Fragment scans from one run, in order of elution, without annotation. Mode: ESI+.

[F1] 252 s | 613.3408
613.3409, 1.00
303.0517, 0.04

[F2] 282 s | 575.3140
575.3120, 1.00
572.8075, 0.10
572.3040, 0.09
573.3101, 0.05

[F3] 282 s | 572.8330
437.2344, 1.00
133.0864, 0.91

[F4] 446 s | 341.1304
282.2781, 1.00
283.2825, 0.19
326.3048, 0.14
136.9211, 0.05
327.3062, 0.05

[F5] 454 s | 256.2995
256.2990, 1.00
240.2668, 0.06

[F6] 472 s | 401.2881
401.2881, 1.00
296.2948, 0.26
297.2984, 0.08
298.2977, 0.01
95.0861, 0.01

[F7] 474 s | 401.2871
401.2870, 1.00
296.2943, 0.86
297.2976, 0.21
298.3022, 0.05
283.2604, 0.04

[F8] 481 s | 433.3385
433.3390, 1.00
405.1613, 0.16
287.1881, 0.15
243.1627, 0.12
369.1378, 0.11
321.2144, 0.11
367.1461, 0.10
349.1363, 0.10
269.1784, 0.09
261.1773, 0.09
387.1528, 0.07
288.1917, 0.07
351.1323, 0.06
306.2052, 0.06
305.2039, 0.06
406.1635, 0.06
423.1736, 0.05

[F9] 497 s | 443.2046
443.2041, 1.00
142.9392, 0.22
363.2474, 0.06
364.2503, 0.02

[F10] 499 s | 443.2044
443.2040, 1.00
142.9377, 0.27
363.2465, 0.09
144.9316, 0.04
383.1597, 0.03
419.1757, 0.03

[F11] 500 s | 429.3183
429.3176, 1.00
309.2785, 0.13
310.2853, 0.05
261.1302, 0.05

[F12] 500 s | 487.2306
487.2307, 1.00
419.1764, 0.12
142.9377, 0.10
437.1877, 0.07
383.1557, 0.07
367.2809, 0.06
407.2745, 0.06
401.1652, 0.06
365.1465, 0.05
438.1877, 0.04
420.1833, 0.03
485.2920, 0.02
363.2532, 0.02

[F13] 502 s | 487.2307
487.2309, 1.00
142.9378, 0.12
419.1764, 0.10
367.2800, 0.07
437.1877, 0.06
401.1630, 0.04
407.2754, 0.04
365.1443, 0.03
383.1545, 0.03
485.2904, 0.03
420.1832, 0.02
366.1489, 0.02
383.2758, 0.01
363.2488, 0.01
319.2177, 0.01
319.1380, 0.01
368.2887, 0.01

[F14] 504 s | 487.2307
487.2298, 1.00
419.1776, 0.28
142.9378, 0.19
401.1655, 0.13
437.1863, 0.11
133.0841, 0.11
383.1508, 0.11
367.2834, 0.10
239.1496, 0.08
365.1420, 0.08
177.1110, 0.07
407.2733, 0.06
420.1809, 0.06
402.1687, 0.05
485.2818, 0.04

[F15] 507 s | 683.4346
683.4335, 1.00
371.1618, 0.07

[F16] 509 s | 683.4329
683.4320, 1.00

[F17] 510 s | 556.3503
556.3491, 1.00
473.3438, 0.28
474.3465, 0.17
177.1116, 0.07
475.3506, 0.07
553.3622, 0.06

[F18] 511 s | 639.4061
639.4072, 1.00
171.0632, 0.01

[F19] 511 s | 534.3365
534.3348, 1.00
531.2535, 0.20
532.2531, 0.10
531.3457, 0.07
532.3486, 0.06
177.1129, 0.05
133.0836, 0.05

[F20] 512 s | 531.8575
411.3097, 1.00
133.0845, 0.68
177.1106, 0.67
291.2277, 0.55
144.0744, 0.49

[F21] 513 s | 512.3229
512.3239, 1.00
429.3184, 0.15
509.3313, 0.06
144.0774, 0.05
430.3212, 0.05
133.0845, 0.04
377.2115, 0.04

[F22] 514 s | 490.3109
490.3104, 1.00
487.3161, 0.08
487.8061, 0.07
401.1706, 0.07
419.1777, 0.06
333.1843, 0.05
377.2115, 0.04
487.3642, 0.04

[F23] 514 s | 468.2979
468.2981, 1.00
465.2991, 0.07
466.2972, 0.05
465.7911, 0.04
333.1826, 0.04
289.1657, 0.03
144.0772, 0.03

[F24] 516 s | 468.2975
468.2975, 1.00
465.3043, 0.08
133.0836, 0.08
144.0758, 0.05
177.1117, 0.05

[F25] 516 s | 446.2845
446.2841, 1.00
333.1875, 0.08
444.2743, 0.05
443.7754, 0.04
401.1641, 0.04
443.2792, 0.04

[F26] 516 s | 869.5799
869.5811, 1.00
575.2778, 0.05
177.1134, 0.01

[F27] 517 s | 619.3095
619.3094, 1.00
499.3578, 0.08
500.3644, 0.02
539.3495, 0.02
133.0865, 0.01
540.3566, 0.01
243.1153, 0.01
177.1124, 0.01
239.0856, 0.01

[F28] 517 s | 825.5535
825.5551, 1.00
825.3550, 0.01
824.3885, 0.01

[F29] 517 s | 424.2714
324.3257, 1.00
424.2710, 0.12
325.3296, 0.01
422.2657, 0.01

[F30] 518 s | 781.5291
781.5294, 1.00

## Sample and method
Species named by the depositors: Homo sapiens
Instrument: maXis
Health: no asthma
Material: child mattress dust
Data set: Mattress Dust
